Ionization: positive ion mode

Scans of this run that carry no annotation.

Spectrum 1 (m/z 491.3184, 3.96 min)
[137.0586, 33] [227.1221, 35] [231.1384, 30] [242.1486, 30] [267.1385, 45] [389.1921, 31] [471.2589, 29] [475.2696, 57] [489.2488, 120] [491.3180, 1000]

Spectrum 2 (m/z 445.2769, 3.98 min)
[119.0848, 39] [163.1121, 41] [391.2678, 52] [411.2697, 67] [427.2323, 45] [442.1995, 41] [443.1592, 47] [443.2000, 128] [443.2697, 45] [445.2772, 1000]

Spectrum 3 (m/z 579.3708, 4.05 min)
[280.1601, 45] [363.2139, 59] [421.2566, 43] [463.2711, 45] [521.2985, 97] [561.3790, 52] [563.3499, 57] [576.3806, 72] [577.3334, 319] [579.3637, 1000]

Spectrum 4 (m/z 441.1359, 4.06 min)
[108.0451, 264] [139.1106, 172] [156.0131, 364] [268.1265, 341] [270.1176, 205] [285.0211, 486] [287.0145, 252] [423.1241, 1000] [425.1238, 226] [441.1359, 286]

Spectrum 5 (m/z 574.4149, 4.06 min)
[125.0978, 716] [137.0571, 729] [189.1050, 824] [406.2281, 905] [517.2883, 729] [521.3134, 689] [571.3137, 810] [572.2979, 851] [572.3436, 1000] [574.4099, 851]

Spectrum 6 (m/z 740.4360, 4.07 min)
[133.0882, 68] [184.0723, 1000] [335.1792, 58] [349.1238, 61] [369.2192, 68] [426.2175, 75] [720.4155, 90] [737.3921, 113] [738.4452, 69] [740.4315, 485]

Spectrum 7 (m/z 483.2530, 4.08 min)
[99.0450, 218] [123.0408, 375] [149.0953, 225] [265.1017, 195] [267.1243, 212] [293.2085, 199] [467.2751, 277] [481.2397, 980] [481.2852, 453] [483.2498, 1000]

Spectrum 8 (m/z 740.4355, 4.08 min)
[125.0968, 61] [184.0716, 689] [185.0929, 61] [355.1247, 63] [379.1987, 59] [722.4180, 101] [737.4286, 71] [738.3813, 70] [738.4408, 117] [740.4369, 1000]

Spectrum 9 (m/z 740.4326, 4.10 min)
[184.0741, 1000] [455.2146, 93] [457.2161, 64] [471.1915, 64] [505.3286, 86] [558.2381, 64] [722.4255, 82] [737.4310, 106] [738.4114, 143] [740.4418, 382]

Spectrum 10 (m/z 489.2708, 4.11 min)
[189.1203, 349] [227.1283, 941] [245.1417, 333] [265.1438, 690] [283.1510, 851] [301.1637, 439] [335.1867, 361] [471.2613, 667] [487.2728, 357] [489.2767, 1000]

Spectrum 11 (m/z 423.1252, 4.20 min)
[83.0519, 75] [139.1127, 590] [141.0859, 92] [156.0114, 228] [237.1609, 81] [285.0203, 1000] [287.0159, 185] [421.2152, 176] [421.2517, 289] [423.1260, 522]

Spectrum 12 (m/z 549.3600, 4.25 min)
[143.1082, 34] [184.0723, 85] [249.1507, 31] [321.2001, 30] [335.1826, 71] [339.1843, 30] [529.2800, 28] [547.2816, 93] [547.3539, 191] [549.3607, 1000]

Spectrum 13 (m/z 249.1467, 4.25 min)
[93.0641, 82] [109.0658, 79] [115.1124, 82] [161.1349, 170] [167.1075, 97] [183.1010, 103] [183.1355, 85] [186.0349, 100] [192.1017, 88] [249.1446, 1000]

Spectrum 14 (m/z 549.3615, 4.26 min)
[127.0766, 26] [184.0719, 40] [529.2733, 28] [535.3182, 31] [546.3109, 33] [547.2505, 48] [547.2889, 89] [547.3322, 72] [547.3710, 91] [549.3604, 1000]

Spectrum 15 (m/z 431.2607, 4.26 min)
[81.0694, 42] [125.0952, 41] [143.1071, 56] [194.0839, 36] [245.1434, 38] [376.2710, 38] [411.2599, 39] [429.1839, 43] [429.2216, 37] [431.2596, 1000]

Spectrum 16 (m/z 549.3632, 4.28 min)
[171.1236, 36] [184.0687, 43] [249.1049, 33] [291.1564, 28] [513.2692, 29] [546.3000, 39] [547.2834, 133] [547.3259, 123] [547.3651, 93] [549.3627, 1000]

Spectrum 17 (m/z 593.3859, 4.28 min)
[165.0915, 57] [227.1268, 108] [335.1823, 57] [435.2266, 58] [537.3011, 47] [590.3030, 80] [590.3987, 71] [591.3162, 173] [591.3978, 62] [593.3856, 1000]

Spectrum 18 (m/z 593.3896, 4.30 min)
[167.1038, 44] [227.1253, 59] [245.1394, 40] [293.1738, 51] [379.2099, 46] [590.3464, 40] [590.3904, 72] [591.3160, 251] [591.4048, 44] [593.3868, 1000]

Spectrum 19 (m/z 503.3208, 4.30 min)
[117.0876, 59] [125.0958, 80] [149.1363, 58] [217.1067, 39] [245.1340, 108] [407.2195, 34] [453.2506, 37] [465.3096, 62] [501.2705, 71] [503.3140, 1000]

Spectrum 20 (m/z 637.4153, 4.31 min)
[179.1084, 64] [311.1884, 51] [351.2135, 60] [365.1889, 51] [378.1907, 46] [409.2127, 50] [634.3618, 120] [635.3084, 96] [635.3757, 256] [637.4089, 1000]

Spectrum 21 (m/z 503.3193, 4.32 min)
[95.0528, 56] [125.0961, 62] [143.1055, 54] [245.1362, 71] [281.1483, 62] [443.2412, 54] [469.3314, 57] [485.2776, 76] [501.2779, 107] [503.3184, 1000]

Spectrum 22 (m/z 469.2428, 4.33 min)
[151.1125, 45] [153.0929, 45] [267.1577, 61] [433.2543, 45] [449.2632, 46] [453.3358, 44] [466.2830, 64] [467.2276, 156] [467.2518, 176] [469.2421, 1000]

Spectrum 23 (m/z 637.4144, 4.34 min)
[291.1517, 63] [333.1999, 79] [335.1801, 59] [409.2662, 48] [419.2406, 93] [583.3461, 53] [634.3536, 84] [635.3120, 166] [635.3725, 349] [637.4078, 1000]

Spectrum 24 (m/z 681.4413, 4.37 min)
[83.0860, 81] [127.1108, 65] [323.2154, 59] [351.2141, 87] [525.2230, 62] [678.3544, 61] [678.3922, 89] [679.2952, 108] [679.3907, 151] [681.4359, 1000]

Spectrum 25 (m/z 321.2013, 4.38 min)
[84.9658, 97] [105.0692, 85] [151.0730, 97] [161.1160, 87] [199.0115, 82] [207.0905, 85] [269.1541, 82] [285.1915, 92] [319.1899, 140] [321.2020, 1000]

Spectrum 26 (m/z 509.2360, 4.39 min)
[99.0436, 115] [123.0406, 163] [125.0943, 173] [135.1185, 107] [187.0613, 102] [227.1275, 95] [506.3022, 182] [507.2537, 322] [507.3012, 315] [509.2375, 1000]

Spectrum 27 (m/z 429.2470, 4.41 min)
[81.0665, 152] [119.0866, 167] [121.1006, 195] [125.0932, 266] [184.0714, 147] [393.2723, 154] [395.2800, 139] [427.1721, 144] [427.2132, 154] [429.2427, 1000]

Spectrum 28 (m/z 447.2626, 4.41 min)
[203.1264, 203] [227.1281, 256] [241.1413, 502] [245.1373, 432] [259.1535, 365] [411.2351, 198] [427.2646, 152] [429.2500, 1000] [445.2181, 314] [447.2662, 536]

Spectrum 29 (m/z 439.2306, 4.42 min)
[211.0957, 54] [246.1462, 50] [285.0212, 50] [294.1155, 60] [312.1265, 47] [436.2740, 70] [437.1969, 47] [437.2530, 99] [437.2790, 103] [439.2303, 1000]

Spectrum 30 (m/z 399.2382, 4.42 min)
[97.1012, 104] [99.0457, 109] [107.0837, 98] [125.0973, 195] [139.1132, 96] [189.1103, 129] [211.1345, 253] [227.1276, 263] [397.2351, 109] [399.2395, 1000]

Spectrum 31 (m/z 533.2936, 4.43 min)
[145.1008, 482] [213.1038, 494] [227.1278, 469] [351.2138, 445] [359.2077, 531] [373.2218, 438] [513.3050, 445] [515.2921, 815] [531.2952, 1000] [531.3464, 518]

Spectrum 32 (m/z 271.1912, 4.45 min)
[95.0864, 97] [107.0842, 80] [126.1421, 88] [133.0965, 105] [156.0101, 112] [157.0979, 90] [173.0807, 93] [228.1054, 88] [235.1752, 83] [271.1877, 1000]

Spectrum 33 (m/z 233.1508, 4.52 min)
[133.1013, 84] [138.0546, 80] [165.0747, 97] [175.1085, 84] [191.1320, 80] [194.1056, 90] [215.0779, 107] [215.1306, 124] [230.0945, 90] [233.1516, 1000]

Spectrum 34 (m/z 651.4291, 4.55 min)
[143.1010, 37] [227.1273, 62] [235.0976, 48] [335.2204, 35] [393.1846, 38] [535.3254, 40] [612.3152, 48] [649.3027, 55] [649.3675, 162] [651.4300, 1000]

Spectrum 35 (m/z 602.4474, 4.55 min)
[99.0804, 465] [155.1036, 307] [175.1320, 302] [199.1496, 292] [227.1255, 327] [567.3019, 282] [585.4301, 451] [599.3466, 530] [600.3442, 337] [602.4432, 1000]

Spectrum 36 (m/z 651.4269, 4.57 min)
[191.1047, 42] [227.1326, 60] [395.2072, 39] [631.4375, 37] [647.3203, 42] [648.3728, 99] [649.2172, 42] [649.3136, 88] [649.3582, 117] [651.4279, 1000]

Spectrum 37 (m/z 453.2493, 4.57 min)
[109.1053, 82] [163.0728, 92] [163.1086, 96] [189.0836, 78] [201.1307, 72] [209.1272, 89] [227.1263, 246] [451.2133, 154] [451.2659, 418] [453.2436, 1000]

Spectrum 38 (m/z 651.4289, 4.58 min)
[135.0812, 33] [185.1161, 34] [227.1294, 38] [335.2211, 51] [409.2101, 32] [481.1888, 40] [648.4052, 67] [649.3471, 102] [649.4048, 69] [651.4285, 1000]

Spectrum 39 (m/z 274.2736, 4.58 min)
[85.0665, 35] [106.0816, 37] [117.0697, 42] [125.0948, 38] [131.0854, 38] [183.0790, 50] [184.0738, 37] [237.1554, 40] [256.2601, 56] [274.2746, 1000]

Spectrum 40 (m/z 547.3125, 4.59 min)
[213.1087, 468] [227.1253, 381] [359.2050, 504] [373.2159, 482] [401.2166, 403] [511.2944, 427] [529.2976, 1000] [530.3084, 365] [545.3422, 516] [547.3187, 623]

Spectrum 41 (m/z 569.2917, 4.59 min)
[153.0923, 69] [227.1226, 55] [381.1880, 82] [395.1971, 65] [409.2230, 61] [566.3361, 89] [566.3754, 131] [567.3137, 203] [567.3613, 77] [569.2931, 1000]

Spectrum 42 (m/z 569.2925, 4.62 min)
[125.0983, 39] [189.1131, 59] [227.1244, 50] [245.1341, 60] [381.1909, 60] [415.2313, 38] [535.3229, 49] [566.3705, 161] [567.3185, 121] [569.2938, 1000]

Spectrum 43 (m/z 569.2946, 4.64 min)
[143.1069, 73] [211.0965, 77] [227.1267, 99] [245.1400, 89] [381.1888, 83] [415.2339, 96] [566.3353, 78] [566.3773, 216] [567.3228, 174] [569.2915, 1000]

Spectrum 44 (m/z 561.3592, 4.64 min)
[227.1255, 107] [355.2191, 89] [371.2057, 52] [523.3277, 49] [541.3000, 112] [545.3509, 51] [558.3159, 69] [559.3229, 181] [559.3574, 84] [561.3545, 1000]

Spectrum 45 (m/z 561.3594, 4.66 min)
[111.0812, 43] [123.0827, 44] [151.1000, 32] [153.0956, 37] [227.1293, 68] [505.2983, 34] [541.3069, 61] [559.2849, 102] [559.3246, 160] [561.3586, 1000]

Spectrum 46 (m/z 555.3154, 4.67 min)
[115.0746, 107] [227.1270, 109] [373.2254, 100] [395.2030, 107] [409.2186, 111] [535.3298, 106] [539.3504, 129] [553.2656, 93] [553.3048, 113] [555.3164, 1000]

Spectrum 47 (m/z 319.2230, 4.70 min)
[119.0913, 58] [133.0860, 80] [138.0945, 50] [180.0930, 56] [211.0880, 69] [257.1424, 63] [276.1372, 60] [282.2007, 52] [317.1744, 58] [319.2234, 1000]

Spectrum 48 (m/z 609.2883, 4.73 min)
[209.0776, 107] [331.2292, 50] [421.1875, 97] [423.2006, 103] [591.3586, 66] [606.3345, 79] [607.3073, 183] [607.3471, 192] [607.3920, 113] [609.2874, 1000]

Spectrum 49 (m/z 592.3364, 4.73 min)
[125.0978, 465] [199.0967, 377] [227.1279, 1000] [245.1379, 298] [317.1739, 330] [387.2051, 530] [393.2165, 335] [399.2424, 558] [415.2328, 451] [589.3350, 674]

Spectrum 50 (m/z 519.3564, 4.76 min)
[125.0965, 299] [151.1133, 115] [217.1432, 99] [267.1933, 139] [359.2479, 195] [361.1981, 90] [459.2705, 132] [501.3358, 224] [502.3505, 96] [517.3077, 1000]

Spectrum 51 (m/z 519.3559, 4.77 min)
[97.1047, 203] [143.1050, 187] [217.1403, 295] [320.1576, 190] [333.2047, 203] [359.2444, 475] [501.3320, 332] [502.3497, 187] [517.2730, 773] [517.3109, 1000]

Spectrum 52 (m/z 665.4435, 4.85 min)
[227.1266, 71] [251.1176, 25] [353.2054, 25] [627.2805, 25] [627.3543, 30] [662.3677, 28] [662.4265, 27] [663.3386, 85] [663.3997, 57] [665.4428, 1000]

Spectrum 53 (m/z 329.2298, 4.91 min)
[107.0883, 65] [139.1106, 74] [145.1036, 82] [147.0755, 68] [211.0624, 77] [218.1099, 91] [263.0817, 103] [293.2086, 70] [294.2141, 68] [329.2308, 1000]

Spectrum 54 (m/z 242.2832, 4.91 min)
[81.0696, 80] [83.0854, 73] [150.0967, 77] [155.0982, 89] [170.9987, 83] [173.1230, 83] [209.1516, 89] [215.0320, 109] [227.2173, 112] [242.2842, 1000]

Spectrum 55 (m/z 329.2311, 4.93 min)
[98.1012, 74] [131.0844, 117] [225.0585, 72] [265.2139, 121] [268.1133, 74] [291.6901, 95] [295.2177, 78] [311.2229, 74] [327.1941, 104] [329.2289, 1000]

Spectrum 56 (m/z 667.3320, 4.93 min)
[245.1405, 90] [371.2197, 82] [373.1995, 79] [493.2353, 112] [633.3381, 79] [664.3362, 137] [664.3916, 125] [665.3214, 280] [665.4444, 305] [667.3328, 1000]

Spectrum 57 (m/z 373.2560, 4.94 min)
[162.1328, 40] [181.0777, 49] [189.1072, 47] [227.1238, 48] [262.1384, 45] [369.2629, 49] [371.2046, 45] [371.2510, 69] [371.2852, 88] [373.2558, 1000]

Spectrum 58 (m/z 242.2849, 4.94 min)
[91.0519, 81] [105.0686, 77] [125.0962, 68] [141.0515, 79] [175.1174, 54] [182.0598, 54] [182.0933, 56] [195.1229, 68] [207.1402, 68] [242.2870, 1000]

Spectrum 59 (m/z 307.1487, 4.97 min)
[125.0948, 250] [217.0734, 325] [227.0562, 273] [235.0873, 219] [245.0699, 497] [263.0796, 1000] [291.1981, 130] [305.1543, 216] [305.2446, 120] [307.1511, 466]

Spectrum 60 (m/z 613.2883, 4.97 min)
[101.0603, 191] [227.1276, 296] [245.0724, 187] [263.0788, 303] [425.1809, 296] [443.2073, 208] [610.3406, 187] [611.3322, 844] [611.3953, 221] [613.2894, 1000]

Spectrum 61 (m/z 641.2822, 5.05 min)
[213.1130, 114] [227.1273, 354] [263.0782, 238] [453.1801, 185] [455.2309, 156] [471.1927, 125] [625.3161, 106] [638.3666, 114] [639.3293, 202] [641.2843, 1000]

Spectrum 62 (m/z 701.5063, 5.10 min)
[117.0916, 1000] [118.0952, 189] [155.1072, 210] [161.1180, 182] [175.1329, 791] [184.0727, 275] [233.1723, 337] [683.3873, 196] [698.3107, 402] [699.4050, 385]

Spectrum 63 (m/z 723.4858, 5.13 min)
[184.0698, 51] [227.1288, 30] [398.2357, 27] [720.3983, 50] [720.4324, 32] [721.3090, 28] [721.3694, 67] [721.4115, 66] [721.4448, 62] [723.4869, 1000]

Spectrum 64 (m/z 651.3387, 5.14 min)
[245.1456, 100] [335.2224, 133] [337.2262, 113] [407.2325, 95] [409.2310, 95] [648.3113, 118] [648.4017, 165] [649.3552, 398] [649.4297, 289] [651.3395, 1000]

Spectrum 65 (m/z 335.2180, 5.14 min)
[141.0904, 48] [163.1503, 51] [165.0901, 56] [178.0243, 48] [181.1572, 48] [253.1045, 53] [315.1931, 57] [315.2382, 53] [333.1691, 99] [335.2206, 1000]

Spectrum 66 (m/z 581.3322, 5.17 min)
[93.0697, 270] [111.0814, 270] [135.0786, 261] [145.1024, 237] [193.1179, 270] [363.2184, 360] [578.3351, 389] [578.3886, 360] [579.3033, 848] [579.3460, 1000]

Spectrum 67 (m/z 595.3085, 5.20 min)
[101.0591, 36] [407.2015, 66] [424.1938, 32] [561.2701, 27] [579.2446, 33] [592.3091, 45] [592.3773, 37] [593.3280, 120] [593.3715, 34] [595.3082, 1000]

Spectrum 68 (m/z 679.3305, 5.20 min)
[125.0971, 115] [151.1109, 90] [184.0731, 160] [437.2096, 76] [449.2759, 78] [492.2227, 124] [676.4084, 86] [677.3383, 202] [677.4373, 313] [679.3307, 1000]

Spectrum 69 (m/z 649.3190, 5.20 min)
[153.0935, 61] [227.1247, 87] [267.1238, 67] [335.1874, 66] [335.2209, 155] [461.2019, 72] [475.2125, 60] [646.3549, 75] [647.3732, 176] [649.3201, 1000]

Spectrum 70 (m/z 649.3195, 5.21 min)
[111.0818, 48] [167.1102, 39] [181.1716, 44] [228.1289, 42] [307.1930, 41] [461.2117, 97] [461.3327, 42] [647.3693, 90] [647.4126, 102] [649.3185, 1000]

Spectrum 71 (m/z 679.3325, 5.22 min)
[123.0785, 99] [184.0730, 119] [227.1342, 88] [363.2069, 92] [365.2709, 101] [383.2443, 99] [491.2201, 131] [677.3817, 212] [677.4446, 1000] [679.3307, 971]

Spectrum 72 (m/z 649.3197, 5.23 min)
[211.0977, 49] [223.1325, 50] [227.1275, 54] [249.1117, 81] [335.1599, 80] [461.2130, 77] [610.2739, 47] [646.3681, 90] [647.3492, 96] [649.3190, 1000]

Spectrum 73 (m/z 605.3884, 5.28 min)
[154.0859, 201] [227.1283, 105] [399.2441, 61] [415.2361, 63] [425.3412, 151] [426.3252, 189] [427.3463, 61] [567.3232, 68] [603.3540, 104] [605.3899, 1000]

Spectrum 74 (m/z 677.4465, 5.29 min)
[125.0928, 36] [184.0774, 52] [211.1494, 34] [223.1357, 55] [469.2364, 37] [657.3514, 38] [674.3911, 53] [675.3808, 61] [675.4199, 71] [677.4461, 1000]

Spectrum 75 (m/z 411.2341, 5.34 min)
[97.1043, 58] [135.1135, 80] [145.1072, 60] [149.0947, 48] [171.1156, 46] [380.2066, 48] [396.1533, 46] [405.1626, 107] [409.3424, 54] [411.2373, 1000]

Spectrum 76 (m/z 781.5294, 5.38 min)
[125.0571, 18] [227.1273, 32] [374.1780, 19] [385.2116, 23] [471.2852, 16] [611.3307, 16] [777.3912, 27] [779.3787, 19] [779.4419, 35] [781.5325, 1000]

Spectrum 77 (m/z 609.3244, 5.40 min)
[131.0870, 46] [175.1210, 29] [189.1085, 38] [296.1688, 29] [421.2191, 126] [422.2228, 45] [437.2193, 61] [606.3889, 32] [607.3334, 78] [609.3267, 1000]

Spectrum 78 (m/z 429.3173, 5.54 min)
[105.0713, 97] [107.0848, 152] [145.0947, 71] [159.1162, 77] [304.1530, 77] [409.2763, 77] [409.3083, 99] [427.2726, 102] [427.3565, 82] [429.3203, 1000]

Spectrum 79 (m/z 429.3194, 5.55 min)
[97.0665, 71] [121.0999, 108] [149.0962, 117] [154.0899, 71] [342.1657, 76] [394.2964, 91] [413.2938, 143] [427.3094, 104] [427.3464, 119] [429.3189, 1000]

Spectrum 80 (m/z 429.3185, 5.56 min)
[115.0794, 49] [132.0911, 38] [147.1209, 70] [201.1568, 62] [245.1596, 38] [391.3031, 40] [409.3446, 63] [427.2315, 47] [427.3068, 50] [429.3203, 1000]

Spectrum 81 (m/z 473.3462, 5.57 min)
[107.0847, 121] [117.0912, 93] [125.0952, 81] [135.1175, 131] [145.0990, 78] [455.3200, 86] [457.2947, 73] [457.3257, 108] [471.3431, 128] [473.3408, 1000]

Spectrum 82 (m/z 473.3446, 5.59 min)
[107.0848, 72] [117.0908, 107] [119.0875, 104] [161.1305, 89] [197.1372, 67] [233.1495, 65] [455.3528, 83] [471.3088, 100] [471.3369, 79] [473.3440, 1000]

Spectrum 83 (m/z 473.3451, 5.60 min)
[117.0919, 175] [121.0981, 75] [157.1025, 95] [175.1352, 186] [233.1506, 77] [438.3535, 73] [455.3542, 201] [471.2623, 75] [471.3029, 73] [473.3436, 1000]

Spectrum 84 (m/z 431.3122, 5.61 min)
[103.0748, 53] [117.0903, 100] [119.0978, 57] [175.1335, 101] [233.1751, 64] [329.2148, 61] [393.3172, 55] [412.3698, 73] [429.3195, 1000] [429.3828, 59]

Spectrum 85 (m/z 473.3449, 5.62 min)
[81.0713, 111] [117.0909, 110] [119.0841, 108] [125.0951, 137] [135.0829, 83] [135.1156, 79] [175.1378, 108] [187.1505, 76] [471.3262, 177] [473.3505, 1000]

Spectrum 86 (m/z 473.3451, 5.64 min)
[121.1033, 104] [163.1473, 99] [191.1816, 110] [437.3415, 110] [453.3292, 81] [455.3506, 90] [457.3611, 87] [471.2774, 78] [471.3255, 111] [473.3462, 1000]

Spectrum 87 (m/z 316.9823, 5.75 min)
[93.0566, 93] [127.0176, 547] [128.0255, 352] [129.0157, 174] [130.0222, 107] [159.9707, 77] [161.9866, 414] [163.9832, 255] [314.9839, 754] [316.9825, 1000]

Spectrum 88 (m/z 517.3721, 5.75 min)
[113.0600, 83] [127.1104, 87] [184.0731, 85] [201.1249, 78] [227.1264, 78] [418.2642, 82] [472.1846, 73] [515.2928, 106] [515.3336, 132] [517.3710, 1000]

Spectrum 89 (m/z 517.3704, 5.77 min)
[83.0524, 90] [104.1077, 144] [175.1477, 78] [179.1079, 82] [184.0734, 325] [299.2175, 90] [515.3013, 124] [515.3273, 102] [515.3660, 307] [517.3714, 1000]

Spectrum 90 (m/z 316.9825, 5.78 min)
[93.0578, 107] [126.0078, 31] [127.0173, 334] [128.0273, 278] [129.0155, 156] [130.0229, 55] [161.9855, 175] [163.9833, 141] [314.9852, 624] [316.9817, 1000]

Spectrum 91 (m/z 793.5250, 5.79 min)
[125.0956, 43] [277.2170, 42] [481.2970, 41] [693.4783, 243] [694.4838, 108] [695.4774, 54] [790.5306, 49] [790.5711, 87] [791.3864, 43] [793.5290, 1000]

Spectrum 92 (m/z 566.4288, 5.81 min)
[159.1152, 235] [199.1807, 815] [227.1748, 1000] [228.1793, 404] [340.2583, 515] [341.2646, 259] [453.3465, 583] [454.3428, 190] [538.4382, 195] [566.4337, 839]

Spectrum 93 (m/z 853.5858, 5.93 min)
[331.1932, 6] [511.3403, 7] [837.5697, 6] [849.4724, 7] [849.6071, 14] [850.6373, 18] [851.4451, 10] [851.4894, 11] [851.5885, 14] [853.5846, 1000]

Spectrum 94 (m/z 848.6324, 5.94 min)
[117.0884, 103] [125.0919, 91] [175.1311, 112] [184.0739, 178] [291.2176, 227] [845.5417, 107] [845.5867, 120] [846.4509, 105] [846.5447, 97] [848.6238, 1000]

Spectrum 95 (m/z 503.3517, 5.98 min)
[85.1013, 81] [89.0606, 53] [133.0832, 75] [397.1749, 53] [415.1798, 101] [433.1917, 161] [451.2063, 68] [456.2084, 59] [501.3226, 68] [503.3554, 1000]

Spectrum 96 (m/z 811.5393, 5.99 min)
[89.0554, 10] [99.1174, 12] [133.0902, 11] [213.1062, 9] [807.5859, 68] [808.4951, 9] [808.5814, 30] [809.4504, 11] [809.5158, 13] [811.5386, 1000]

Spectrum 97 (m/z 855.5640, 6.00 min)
[89.0555, 15] [155.1030, 14] [233.2069, 12] [275.2021, 12] [851.5605, 79] [851.6095, 72] [852.4180, 24] [852.5739, 52] [853.5847, 562] [855.5648, 1000]

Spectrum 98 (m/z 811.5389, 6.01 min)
[133.0883, 13] [213.1074, 14] [231.1208, 24] [807.4854, 14] [807.5810, 31] [808.5527, 15] [808.5938, 28] [809.5137, 27] [809.5594, 17] [811.5396, 1000]

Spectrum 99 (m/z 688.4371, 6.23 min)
[85.1001, 85] [89.0606, 208] [133.0862, 216] [257.2445, 105] [589.4298, 170] [677.4419, 121] [685.4375, 201] [685.9529, 519] [686.4529, 391] [688.4317, 1000]

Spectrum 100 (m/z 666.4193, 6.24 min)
[89.0587, 131] [133.0851, 147] [168.1050, 49] [177.1114, 76] [589.4296, 156] [655.4314, 55] [663.4610, 508] [663.9380, 169] [664.4424, 409] [666.4161, 1000]

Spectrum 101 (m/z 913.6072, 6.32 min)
[89.0606, 5] [133.0843, 6] [177.1121, 7] [909.6115, 97] [910.6164, 64] [911.4860, 5] [911.6195, 37] [913.6069, 1000]

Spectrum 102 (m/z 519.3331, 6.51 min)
[80.0514, 26] [85.1014, 94] [89.0591, 37] [93.0717, 30] [133.0877, 112] [221.1517, 26] [516.3303, 38] [516.8314, 51] [517.3708, 874] [519.3321, 1000]

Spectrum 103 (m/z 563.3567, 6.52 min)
[97.1018, 33] [117.0902, 44] [125.0980, 32] [146.1229, 29] [211.0915, 32] [543.3715, 32] [560.3508, 62] [560.8712, 48] [561.3979, 515] [563.3577, 1000]

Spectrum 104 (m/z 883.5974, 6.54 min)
[379.2281, 8] [507.3059, 8] [565.3453, 7] [681.4537, 8] [879.6460, 53] [880.5358, 9] [880.5938, 24] [880.6376, 22] [881.6078, 47] [883.5969, 1000]

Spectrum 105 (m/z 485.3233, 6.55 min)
[87.0439, 61] [161.0999, 68] [177.1605, 68] [369.3185, 130] [411.3267, 165] [439.3254, 395] [440.3268, 123] [445.2750, 68] [483.3192, 90] [485.3281, 1000]

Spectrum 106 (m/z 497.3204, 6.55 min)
[85.0999, 45] [89.0616, 77] [99.1204, 39] [117.0886, 33] [133.0870, 75] [141.1656, 42] [494.3090, 37] [494.8100, 51] [495.3220, 434] [497.3185, 1000]

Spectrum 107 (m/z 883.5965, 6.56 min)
[227.1281, 11] [271.2402, 7] [469.3243, 7] [879.5291, 8] [879.6401, 23] [880.6187, 20] [881.4639, 10] [881.5159, 13] [881.6059, 32] [883.5966, 1000]

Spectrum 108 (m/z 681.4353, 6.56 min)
[141.1641, 36] [177.1140, 24] [493.3300, 37] [589.4321, 28] [677.4555, 50] [678.4645, 53] [678.5303, 25] [679.4337, 142] [679.4712, 74] [681.4349, 1000]

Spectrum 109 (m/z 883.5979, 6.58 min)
[293.2151, 10] [519.3243, 10] [879.5884, 23] [879.6506, 33] [880.5984, 34] [880.6548, 14] [881.5355, 21] [881.5762, 18] [881.6801, 13] [883.5959, 1000]

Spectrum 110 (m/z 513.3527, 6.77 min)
[81.0328, 176] [89.0614, 192] [115.0739, 484] [175.1305, 174] [185.1159, 466] [445.2754, 186] [510.3269, 442] [511.3372, 673] [511.8367, 190] [513.3550, 1000]

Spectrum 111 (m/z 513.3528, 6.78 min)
[81.0301, 323] [89.0604, 241] [97.0642, 167] [115.0744, 468] [156.0957, 177] [185.1154, 376] [510.3317, 436] [511.3346, 1000] [511.8433, 213] [513.3538, 874]

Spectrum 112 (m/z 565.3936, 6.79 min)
[81.0306, 481] [117.0904, 1000] [179.1164, 606] [186.1239, 730] [208.1404, 646] [215.1453, 751] [233.1753, 495] [244.1648, 407] [562.4017, 461] [563.3676, 916]

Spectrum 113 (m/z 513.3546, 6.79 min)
[81.0309, 353] [115.0767, 219] [117.0919, 260] [156.0948, 277] [185.1171, 574] [214.1379, 240] [387.2292, 253] [510.3264, 237] [511.3307, 783] [513.3530, 1000]

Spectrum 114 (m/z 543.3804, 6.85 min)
[81.0305, 341] [117.0907, 1000] [157.1044, 234] [175.1311, 401] [186.1237, 822] [215.1444, 450] [233.1760, 248] [389.2529, 251] [447.2983, 238] [505.3362, 202]

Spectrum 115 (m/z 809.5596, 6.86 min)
[437.2321, 6] [805.4953, 8] [805.5963, 20] [806.5229, 11] [806.6059, 9] [806.6442, 8] [807.4921, 11] [807.5312, 10] [807.6204, 6] [809.5591, 1000]

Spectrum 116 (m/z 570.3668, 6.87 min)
[89.0607, 66] [101.0580, 32] [117.0923, 38] [133.0839, 53] [559.3773, 38] [567.3618, 35] [567.8736, 40] [567.9005, 43] [568.3870, 88] [570.3676, 1000]

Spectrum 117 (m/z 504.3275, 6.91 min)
[89.0606, 66] [133.0869, 62] [177.1125, 44] [232.1318, 40] [395.2236, 36] [501.3300, 52] [501.3770, 145] [502.3376, 34] [502.3793, 93] [504.3282, 1000]

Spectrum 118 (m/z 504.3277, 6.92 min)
[85.1018, 26] [89.0595, 87] [133.0851, 80] [155.0991, 47] [177.1106, 53] [395.2213, 32] [493.3357, 48] [501.3732, 299] [502.3767, 120] [504.3279, 1000]
